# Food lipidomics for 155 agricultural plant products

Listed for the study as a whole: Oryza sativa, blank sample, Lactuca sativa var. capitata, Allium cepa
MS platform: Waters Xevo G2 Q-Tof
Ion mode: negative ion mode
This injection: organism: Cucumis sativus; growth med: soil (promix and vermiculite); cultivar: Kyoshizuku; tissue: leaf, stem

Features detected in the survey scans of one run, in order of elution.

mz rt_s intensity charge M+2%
957.5478 203 6.4e2 - -
787.5057 203 4.2e2 - -
843.4921 203 3.4e2 - -
979.5748 204 6.4e2 - -
984.5563 204 4.2e2 1 -
195.8112 204 4.0e2 - -
320.7226 205 3.8e2 - -
888.5939 206 5.0e2 - -
693.4590 206 4.8e2 - -
635.4549 207 7.7e2 - -
946.5396 207 2.6e2 - -
669.4525 207 4.2e2 - -
790.4913 207 2.9e2 - -
1001.5476 207 2.6e2 - -
124.0532 208 2.6e2 - -
684.5058 208 5.8e2 - -
945.5430 208 4.9e2 - -
144.8818 208 3.1e2 - -
672.4812 208 2.5e2 - -
889.6073 208 2.1e2 - -
904.6085 208 4.4e2 - -
699.5231 208 3.0e2 - -
862.5902 208 2.7e2 - -
320.7144 208 2.1e2 - -
106.0421 208 2.1e2 - -
914.4782 209 7.3e2 - -
915.4529 210 6.3e2 - -
322.7111 210 3.4e2 - -
973.5547 212 4.6e2 - -
863.5832 214 2.4e2 - -
767.4955 218 3.1e2 - -
137.0104 218 2.6e2 - -
1490.9936 219 7.4e2 - -
1480.9763 219 7.2e2 - -
100.9361 219 4.2e2 - -
845.4307 219 3.2e2 - -
671.4673 221 3.0e2 - -
671.4789 222 4.7e2 - -
144.8838 225 3.0e2 - -
812.5054 226 6.6e2 - -
